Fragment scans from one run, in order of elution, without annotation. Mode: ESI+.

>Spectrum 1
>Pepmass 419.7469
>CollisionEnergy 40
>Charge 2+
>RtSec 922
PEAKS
71.073=177
71.086=77
86.097=1000
95.086=78
124.999=358
131.000=161
140.984=221
143.000=57
155.000=161
163.015=242
167.000=81
181.016=55
184.073=358
189.005=143
478.326=836
479.334=93
504.347=56
696.590=55
//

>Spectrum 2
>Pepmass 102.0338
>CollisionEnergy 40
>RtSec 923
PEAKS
59.061=240
60.045=1000
61.040=83
61.048=48
//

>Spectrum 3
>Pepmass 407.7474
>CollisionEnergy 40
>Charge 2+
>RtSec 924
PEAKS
57.070=369
75.026=256
76.625=253
86.096=599
91.823=254
93.036=259
108.210=255
129.067=235
132.517=225
149.023=439
174.990=291
184.073=1000
270.979=252
307.133=256
331.439=249
381.657=289
422.514=280
478.330=554
//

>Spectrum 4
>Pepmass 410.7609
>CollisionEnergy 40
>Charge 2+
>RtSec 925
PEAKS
70.900=470
83.111=485
86.096=799
86.348=496
109.991=512
139.565=514
164.430=475
166.141=491
343.196=1000
384.285=577
478.334=601
//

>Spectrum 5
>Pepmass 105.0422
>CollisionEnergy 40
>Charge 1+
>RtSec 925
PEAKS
58.065=96
60.081=146
64.016=823
96.044=103
105.045=1000
//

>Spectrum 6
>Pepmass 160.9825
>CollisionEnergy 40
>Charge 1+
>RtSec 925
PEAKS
120.056=1000
//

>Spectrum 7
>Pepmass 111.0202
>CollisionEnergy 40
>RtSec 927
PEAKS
87.004=251
88.004=703
89.002=86
97.009=1000
98.007=135
106.015=94
//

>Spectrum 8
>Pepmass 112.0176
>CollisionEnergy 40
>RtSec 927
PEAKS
88.004=542
89.002=554
97.010=1000
98.007=865
106.015=212
//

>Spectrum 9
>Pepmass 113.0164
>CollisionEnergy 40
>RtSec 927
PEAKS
58.617=78
89.002=507
98.007=1000
99.006=148
100.510=121
107.310=75
//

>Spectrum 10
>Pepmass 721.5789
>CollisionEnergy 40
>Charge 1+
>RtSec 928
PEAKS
86.096=425
125.000=257
184.074=771
397.274=898
711.139=281
721.570=1000
//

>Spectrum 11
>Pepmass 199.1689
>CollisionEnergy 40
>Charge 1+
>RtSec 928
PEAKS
65.947=636
69.070=894
116.972=771
117.959=884
133.974=1000
//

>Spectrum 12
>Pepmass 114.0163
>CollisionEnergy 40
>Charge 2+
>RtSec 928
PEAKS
69.488=71
71.029=323
74.060=141
80.034=334
83.060=436
90.001=740
91.001=613
99.006=1000
100.006=525
101.509=101
108.011=92
119.957=348
120.965=90
121.957=68
121.966=122
123.964=81
137.967=88
139.968=82
//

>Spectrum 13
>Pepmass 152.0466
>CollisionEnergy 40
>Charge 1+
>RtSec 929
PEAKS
57.935=32
78.999=57
88.004=879
89.002=239
97.010=1000
98.007=290
100.014=41
106.015=106
107.012=30
111.020=144
112.018=34
115.964=271
116.972=108
117.959=74
118.967=29
133.974=188
135.970=51
138.980=48
//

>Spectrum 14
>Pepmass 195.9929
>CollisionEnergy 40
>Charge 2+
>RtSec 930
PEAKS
51.940=466
67.935=180
68.943=698
85.945=142
92.083=574
95.049=236
102.948=239
113.963=134
118.943=137
125.964=767
143.975=475
144.982=135
147.284=150
149.961=292
155.974=1000
167.972=137
178.991=571
286.866=134
//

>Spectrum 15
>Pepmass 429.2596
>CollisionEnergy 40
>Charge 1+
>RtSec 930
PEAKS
54.709=135
55.558=122
72.479=137
86.096=233
96.681=152
98.281=149
107.574=133
292.369=153
429.262=1000
//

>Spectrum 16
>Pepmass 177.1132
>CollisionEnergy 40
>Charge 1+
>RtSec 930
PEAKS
86.120=649
94.900=727
118.086=834
153.936=991
171.117=764
177.113=1000
//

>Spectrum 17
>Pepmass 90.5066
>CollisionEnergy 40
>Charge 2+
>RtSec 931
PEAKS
53.708=913
57.460=881
62.956=1000
85.963=835
92.084=985
//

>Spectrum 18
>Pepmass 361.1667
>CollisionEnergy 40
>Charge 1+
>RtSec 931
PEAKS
66.311=746
104.276=1000
107.113=822
158.228=875
159.508=820
252.954=833
//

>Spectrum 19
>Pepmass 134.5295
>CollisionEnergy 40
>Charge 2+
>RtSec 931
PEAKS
90.001=504
90.502=48
91.001=279
99.006=1000
99.508=62
100.006=542
101.508=210
102.508=141
108.011=129
109.011=63
110.514=82
111.514=82
119.957=219
120.965=78
121.957=89
137.967=166
139.967=89
142.973=46
//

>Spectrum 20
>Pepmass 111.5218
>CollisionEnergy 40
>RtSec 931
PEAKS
88.004=572
89.002=216
97.009=1000
98.007=447
103.071=49
106.015=91
//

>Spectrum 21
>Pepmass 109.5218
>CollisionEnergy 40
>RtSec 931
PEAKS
69.045=58
71.940=79
72.937=71
74.998=289
84.003=168
86.006=68
87.004=1000
90.948=25
96.009=288
98.014=101
//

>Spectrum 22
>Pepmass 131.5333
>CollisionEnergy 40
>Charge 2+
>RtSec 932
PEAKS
78.999=38
88.004=596
88.506=34
89.002=145
97.010=1000
97.511=45
98.007=256
99.512=236
100.510=44
106.015=149
108.517=124
109.515=38
115.964=228
116.972=85
117.959=50
133.974=150
135.970=35
138.980=40
//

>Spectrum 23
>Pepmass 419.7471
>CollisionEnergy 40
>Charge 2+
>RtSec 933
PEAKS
71.073=221
81.070=55
86.096=1000
92.076=76
95.085=57
98.984=60
125.000=252
131.000=128
140.984=167
143.000=130
155.000=125
163.015=216
167.001=66
169.015=71
184.074=326
189.005=56
478.327=584
479.334=122
//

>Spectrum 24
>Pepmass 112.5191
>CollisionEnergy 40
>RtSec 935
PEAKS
58.996=59
83.061=78
88.004=63
89.002=758
97.010=128
98.007=1000
99.006=120
107.013=118
//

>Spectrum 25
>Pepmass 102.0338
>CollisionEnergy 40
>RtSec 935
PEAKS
59.061=310
60.045=1000
61.040=78
61.048=51
//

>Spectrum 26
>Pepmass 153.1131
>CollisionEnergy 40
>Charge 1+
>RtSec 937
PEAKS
88.004=605
89.002=771
90.000=99
97.010=721
98.007=1000
99.006=130
100.014=68
101.011=61
106.015=74
107.012=112
111.020=96
112.018=132
115.964=217
116.972=93
117.959=229
118.967=81
133.974=139
135.970=137
//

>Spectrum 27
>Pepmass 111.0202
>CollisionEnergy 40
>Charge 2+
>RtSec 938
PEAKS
68.579=51
79.619=54
87.004=137
87.506=52
88.004=749
88.503=235
89.002=120
97.010=1000
98.007=396
99.513=91
106.015=90
115.964=394
116.972=68
117.959=71
118.992=49
133.975=243
147.254=60
156.523=57
//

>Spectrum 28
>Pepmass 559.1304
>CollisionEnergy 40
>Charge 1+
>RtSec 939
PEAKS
91.058=173
153.123=41
275.071=47
358.070=49
492.482=47
559.131=1000
//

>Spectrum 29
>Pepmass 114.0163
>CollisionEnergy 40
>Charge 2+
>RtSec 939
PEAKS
59.151=97
71.029=420
74.060=195
80.035=111
83.060=663
90.001=1000
91.001=648
99.006=856
100.006=745
101.509=112
108.011=153
119.957=182
121.957=139
121.966=117
//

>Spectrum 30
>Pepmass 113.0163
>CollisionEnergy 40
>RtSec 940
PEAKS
83.060=149
89.002=429
90.001=132
98.007=1000
99.006=171
107.012=135
//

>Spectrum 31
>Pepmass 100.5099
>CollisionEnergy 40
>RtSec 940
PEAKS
59.061=289
60.045=1000
//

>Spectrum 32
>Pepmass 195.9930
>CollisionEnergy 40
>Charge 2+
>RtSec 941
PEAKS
51.940=154
67.935=196
68.943=675
84.938=195
85.945=222
95.049=238
102.948=953
125.964=724
131.950=160
131.971=168
143.975=900
153.960=163
155.974=1000
156.974=206
172.978=213
178.990=337
192.063=185
243.148=173
//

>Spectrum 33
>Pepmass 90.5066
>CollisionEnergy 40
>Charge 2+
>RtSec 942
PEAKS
65.497=936
68.247=927
171.171=1000
//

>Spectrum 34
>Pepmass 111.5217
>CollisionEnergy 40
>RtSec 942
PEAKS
88.004=537
89.002=413
92.083=61
97.010=1000
98.007=382
106.015=90
//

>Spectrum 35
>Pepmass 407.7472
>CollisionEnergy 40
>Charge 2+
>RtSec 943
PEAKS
57.070=194
66.575=49
66.891=51
67.921=49
69.070=59
71.074=53
71.086=128
85.101=60
86.097=97
93.037=68
130.574=57
133.156=52
149.023=1000
150.026=55
151.426=54
184.073=217
196.124=56
478.321=51
//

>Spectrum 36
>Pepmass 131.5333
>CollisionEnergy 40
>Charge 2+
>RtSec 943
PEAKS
78.999=30
88.004=569
89.002=151
97.010=1000
97.511=44
98.007=248
99.512=214
100.510=61
106.015=139
107.012=39
108.517=128
109.515=30
115.964=203
116.972=83
117.959=50
133.974=139
135.970=33
138.980=45
//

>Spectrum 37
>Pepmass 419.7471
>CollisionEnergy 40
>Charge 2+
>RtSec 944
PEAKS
71.073=109
71.086=83
73.028=70
86.096=1000
87.100=62
95.086=67
125.000=236
131.000=182
140.984=202
143.000=85
155.000=78
163.016=202
169.016=66
171.138=562
184.073=437
427.046=60
478.327=724
479.335=168
//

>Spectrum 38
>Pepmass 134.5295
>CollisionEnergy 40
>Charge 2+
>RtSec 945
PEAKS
90.001=466
91.000=263
94.040=54
99.006=1000
99.507=84
100.006=613
101.509=273
102.508=181
108.011=175
109.011=97
110.514=108
111.513=89
119.957=204
120.965=102
121.957=119
122.965=56
137.967=186
139.967=81
//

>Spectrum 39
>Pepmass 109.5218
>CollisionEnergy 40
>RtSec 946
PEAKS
65.993=35
68.050=32
69.045=142
71.940=116
72.937=35
74.998=266
84.003=233
86.007=71
87.004=1000
90.948=29
96.009=202
98.014=85
//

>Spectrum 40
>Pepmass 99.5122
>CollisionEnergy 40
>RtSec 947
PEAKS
55.055=942
56.050=1000
57.045=682
58.065=786
72.044=539
82.029=461
82.065=549
83.013=554
//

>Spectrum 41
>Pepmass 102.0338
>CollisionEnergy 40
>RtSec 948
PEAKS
59.061=254
60.045=1000
61.040=73
61.048=48
//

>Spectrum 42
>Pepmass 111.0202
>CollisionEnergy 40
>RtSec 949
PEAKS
87.004=99
88.004=612
97.010=1000
98.008=93
100.890=53
106.015=56
//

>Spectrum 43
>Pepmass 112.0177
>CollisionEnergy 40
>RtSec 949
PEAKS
88.004=417
89.002=186
97.010=1000
98.007=828
99.006=133
//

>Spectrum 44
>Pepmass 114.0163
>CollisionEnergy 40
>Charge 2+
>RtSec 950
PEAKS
71.029=475
73.076=140
74.060=199
79.995=105
80.034=162
82.537=153
83.061=704
90.001=1000
91.001=480
99.006=808
100.006=522
105.040=99
119.957=400
121.957=125
123.965=109
137.967=126
139.968=149
156.478=105
//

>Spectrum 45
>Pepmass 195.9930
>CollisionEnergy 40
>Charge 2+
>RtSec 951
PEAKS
51.940=232
67.935=147
68.943=274
71.940=130
72.937=181
74.515=131
102.948=273
103.956=159
125.964=528
131.951=137
143.975=289
146.832=142
149.962=209
155.974=1000
166.991=136
167.972=151
201.177=126
282.524=138
//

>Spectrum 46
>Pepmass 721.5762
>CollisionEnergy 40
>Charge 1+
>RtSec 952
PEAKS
86.097=382
125.000=260
184.074=1000
397.273=637
655.957=217
721.577=692
//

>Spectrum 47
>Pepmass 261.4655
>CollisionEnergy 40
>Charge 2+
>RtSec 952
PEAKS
57.162=781
81.855=835
88.286=876
91.251=773
154.737=922
160.181=1000
255.654=914
278.435=890
//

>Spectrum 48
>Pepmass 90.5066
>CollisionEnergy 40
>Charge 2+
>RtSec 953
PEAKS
52.195=837
53.011=926
53.563=811
55.485=1000
56.859=827
104.144=986
149.235=854
160.352=838
160.625=891
//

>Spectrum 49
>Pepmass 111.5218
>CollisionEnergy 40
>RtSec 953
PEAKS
80.924=60
88.004=623
89.002=455
97.010=1000
98.007=732
//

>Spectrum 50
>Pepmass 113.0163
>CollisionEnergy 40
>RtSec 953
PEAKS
83.060=444
89.002=591
98.007=1000
99.006=186
//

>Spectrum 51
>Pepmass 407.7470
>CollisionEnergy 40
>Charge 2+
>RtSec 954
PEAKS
65.153=513
77.608=464
78.644=465
86.096=1000
87.482=615
107.847=487
149.023=560
161.843=459
162.889=493
179.776=521
183.023=486
184.074=684
191.606=514
215.355=495
219.423=517
351.236=556
406.030=655
//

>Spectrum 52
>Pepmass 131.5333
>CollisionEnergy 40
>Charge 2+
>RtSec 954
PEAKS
78.999=33
88.004=579
89.002=148
97.010=1000
97.511=41
98.007=237
99.512=223
100.510=64
106.015=140
107.012=34
108.517=141
109.515=32
115.964=220
116.972=90
117.959=50
133.974=127
135.970=37
138.980=35
//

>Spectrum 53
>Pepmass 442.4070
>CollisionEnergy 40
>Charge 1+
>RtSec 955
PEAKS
60.045=67
86.096=120
93.037=405
158.135=155
176.147=161
379.286=86
424.395=1000
425.398=168
//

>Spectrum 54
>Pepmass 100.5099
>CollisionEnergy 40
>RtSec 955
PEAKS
59.061=250
60.045=1000
//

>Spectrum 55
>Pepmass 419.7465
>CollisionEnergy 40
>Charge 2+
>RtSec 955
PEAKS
71.073=223
86.096=1000
95.086=89
102.301=58
123.117=55
125.000=218
133.797=61
140.984=244
155.000=97
163.016=88
167.001=66
184.073=327
213.469=63
222.073=60
478.327=528
//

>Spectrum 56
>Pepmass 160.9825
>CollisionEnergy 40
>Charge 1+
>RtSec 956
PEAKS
116.141=487
118.015=549
120.056=1000
129.166=467
155.031=528
//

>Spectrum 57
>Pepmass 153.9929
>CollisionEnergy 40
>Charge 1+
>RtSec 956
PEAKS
59.931=30
79.996=33
89.002=684
90.001=174
98.007=1000
99.006=241
100.006=34
101.011=59
107.012=117
110.016=31
112.018=120
113.017=36
117.959=246
118.967=97
119.957=50
135.970=157
137.967=44
140.975=35
//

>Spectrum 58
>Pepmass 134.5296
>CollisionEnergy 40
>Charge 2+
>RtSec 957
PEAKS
90.001=504
91.001=321
99.006=1000
99.508=56
100.006=666
101.508=290
102.508=203
108.011=146
109.011=72
110.514=164
111.514=54
113.017=56
119.957=226
120.965=102
121.957=133
122.965=49
137.967=173
139.967=67
//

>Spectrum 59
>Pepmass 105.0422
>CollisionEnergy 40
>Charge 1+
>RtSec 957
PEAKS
58.066=76
60.081=54
64.016=1000
105.045=809
//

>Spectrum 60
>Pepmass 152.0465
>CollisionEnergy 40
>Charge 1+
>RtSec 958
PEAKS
57.935=26
78.999=52
88.004=891
89.002=207
97.010=1000
98.007=260
100.014=40
106.015=108
107.012=25
111.020=143
112.018=36
115.964=241
116.972=87
117.960=59
133.974=169
135.970=40
138.980=60
//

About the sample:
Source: Canis lupus familiaris
Instrument: Thermo Q Exactive Orbitrap
Run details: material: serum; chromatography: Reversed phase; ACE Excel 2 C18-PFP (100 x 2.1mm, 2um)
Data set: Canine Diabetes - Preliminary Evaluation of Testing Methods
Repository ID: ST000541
